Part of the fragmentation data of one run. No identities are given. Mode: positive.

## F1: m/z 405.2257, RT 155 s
70.066 Th / 5 | 86.097 Th / 4 | 147.192 Th / 5 | 387.217 Th / 14 | 405.225 Th / 100

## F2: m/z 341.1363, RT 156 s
84.081 Th / 6 | 86.096 Th / 6 | 91.070 Th / 6 | 251.775 Th / 6 | 341.135 Th / 100

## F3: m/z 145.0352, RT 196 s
62.929 Th / 3 | 78.997 Th / 2 | 84.960 Th / 4 | 97.007 Th / 9 | 104.008 Th / 3 |
117.070 Th / 4 | 121.966 Th / 13 | 122.019 Th / 100 | 123.022 Th / 2 | 145.035 Th / 2

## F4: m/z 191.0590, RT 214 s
56.012 Th / 6 | 75.106 Th / 6 | 76.881 Th / 6 | 139.983 Th / 6 | 191.059 Th / 100

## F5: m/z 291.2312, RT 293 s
67.055 Th / 15 | 69.070 Th / 8 | 79.112 Th / 6 | 81.070 Th / 81 | 83.086 Th / 14 |
93.070 Th / 16 | 95.085 Th / 100 | 107.085 Th / 76 | 109.101 Th / 60 | 121.101 Th / 81 |
123.117 Th / 47 | 133.101 Th / 27 | 135.117 Th / 57 | 137.132 Th / 9 | 139.075 Th / 10 |
145.101 Th / 7 | 147.117 Th / 11 | 149.133 Th / 28 | 153.091 Th / 8 | 163.112 Th / 7 |
163.148 Th / 10 | 167.108 Th / 9 | 175.148 Th / 14 | 181.122 Th / 15 | 195.138 Th / 9 |
231.211 Th / 84 | 255.212 Th / 14 | 273.220 Th / 10 | 291.229 Th / 76

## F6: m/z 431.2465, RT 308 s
51.061 Th / 2 | 60.039 Th / 2 | 63.962 Th / 2 | 75.027 Th / 6 | 77.022 Th / 6 |
92.052 Th / 3 | 179.987 Th / 2 | 217.270 Th / 2 | 227.747 Th / 3 | 233.856 Th / 3 |
246.091 Th / 3 | 254.129 Th / 2 | 286.879 Th / 3 | 339.260 Th / 3 | 339.783 Th / 3 |
395.222 Th / 4 | 413.232 Th / 29 | 431.244 Th / 100

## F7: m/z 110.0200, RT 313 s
55.055 Th / 2 | 67.055 Th / 14 | 72.937 Th / 7 | 77.999 Th / 9 | 79.054 Th / 1 |
81.070 Th / 4 | 87.004 Th / 100 | 88.004 Th / 2 | 90.948 Th / 2 | 96.009 Th / 9

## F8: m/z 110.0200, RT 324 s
55.055 Th / 2 | 67.055 Th / 8 | 72.937 Th / 5 | 77.999 Th / 9 | 81.070 Th / 2 |
87.004 Th / 100 | 90.948 Th / 1 | 96.009 Th / 12

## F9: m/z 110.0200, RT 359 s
67.055 Th / 7 | 72.937 Th / 5 | 77.999 Th / 6 | 81.070 Th / 1 | 86.006 Th / 2 |
87.004 Th / 100 | 88.004 Th / 1 | 90.948 Th / 3 | 96.009 Th / 11 | 97.009 Th / 1

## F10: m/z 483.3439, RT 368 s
69.028 Th / 2 | 80.030 Th / 2 | 89.937 Th / 2 | 128.031 Th / 2 | 483.343 Th / 100

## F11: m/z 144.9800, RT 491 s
62.929 Th / 20 | 103.956 Th / 12 | 121.966 Th / 100 | 122.970 Th / 1 | 144.982 Th / 3

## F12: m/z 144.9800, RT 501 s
62.929 Th / 21 | 103.956 Th / 12 | 121.966 Th / 100 | 122.970 Th / 1 | 144.982 Th / 3

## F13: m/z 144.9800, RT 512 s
62.929 Th / 20 | 103.955 Th / 13 | 121.966 Th / 100 | 122.970 Th / 1 | 144.982 Th / 4

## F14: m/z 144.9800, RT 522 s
62.929 Th / 21 | 103.956 Th / 12 | 121.966 Th / 100 | 122.970 Th / 1 | 144.982 Th / 4

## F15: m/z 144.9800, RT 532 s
62.929 Th / 20 | 103.955 Th / 11 | 121.966 Th / 100 | 122.970 Th / 1 | 144.982 Th / 4

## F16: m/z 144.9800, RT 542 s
62.929 Th / 20 | 103.955 Th / 11 | 121.966 Th / 100 | 122.971 Th / 1 | 144.982 Th / 3

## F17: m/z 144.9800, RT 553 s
62.929 Th / 21 | 103.955 Th / 12 | 121.966 Th / 100 | 144.982 Th / 3

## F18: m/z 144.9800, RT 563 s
62.929 Th / 21 | 103.956 Th / 12 | 121.966 Th / 100 | 122.970 Th / 1 | 144.982 Th / 3

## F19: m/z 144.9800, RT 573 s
62.929 Th / 18 | 103.956 Th / 11 | 120.965 Th / 2 | 121.966 Th / 100 | 144.982 Th / 3

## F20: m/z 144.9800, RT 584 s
62.929 Th / 20 | 103.955 Th / 12 | 120.965 Th / 4 | 121.966 Th / 100 | 144.982 Th / 2

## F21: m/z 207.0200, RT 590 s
52.074 Th / 2 | 109.948 Th / 2 | 115.964 Th / 100 | 116.972 Th / 3 | 131.839 Th / 2 |
133.975 Th / 30 | 184.001 Th / 14

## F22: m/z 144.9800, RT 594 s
62.929 Th / 21 | 103.955 Th / 11 | 120.965 Th / 4 | 121.966 Th / 100 | 122.965 Th / 4 |
144.982 Th / 2

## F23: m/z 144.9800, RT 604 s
62.929 Th / 22 | 103.956 Th / 11 | 120.965 Th / 2 | 121.966 Th / 100 | 144.982 Th / 4

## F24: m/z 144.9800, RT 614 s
62.929 Th / 19 | 103.955 Th / 12 | 121.966 Th / 100 | 144.982 Th / 3

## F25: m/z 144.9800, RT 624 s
62.929 Th / 21 | 103.955 Th / 12 | 121.966 Th / 100 | 122.970 Th / 1 | 144.982 Th / 4

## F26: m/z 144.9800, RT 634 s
62.929 Th / 19 | 103.956 Th / 12 | 121.966 Th / 100 | 122.970 Th / 2 | 144.982 Th / 3

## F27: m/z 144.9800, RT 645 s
62.929 Th / 21 | 103.955 Th / 12 | 121.966 Th / 100 | 122.970 Th / 2 | 144.982 Th / 3

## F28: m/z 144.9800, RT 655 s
62.929 Th / 19 | 103.956 Th / 12 | 121.966 Th / 100 | 122.970 Th / 1 | 144.982 Th / 3

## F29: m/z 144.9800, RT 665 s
62.929 Th / 18 | 103.955 Th / 11 | 121.966 Th / 100 | 122.970 Th / 1 | 144.982 Th / 4

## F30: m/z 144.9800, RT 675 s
62.929 Th / 21 | 103.955 Th / 13 | 121.966 Th / 100 | 122.970 Th / 1 | 144.982 Th / 3

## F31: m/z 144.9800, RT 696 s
62.929 Th / 20 | 103.956 Th / 12 | 121.966 Th / 100 | 122.970 Th / 1 | 144.982 Th / 4

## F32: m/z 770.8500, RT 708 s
69.090 Th / 1 | 90.977 Th / 58 | 158.964 Th / 66 | 198.009 Th / 2 | 225.997 Th / 1 |
226.952 Th / 100 | 294.937 Th / 3 | 316.931 Th / 2 | 362.927 Th / 13 | 430.917 Th / 2

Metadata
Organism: Rattus norvegicus
MS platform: Q Exactive
Extract: 50% MeOH
Setting: site MI
Material: cecum
Method: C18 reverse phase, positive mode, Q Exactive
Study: CMI - SEED - Cecum Metabolomics
Repository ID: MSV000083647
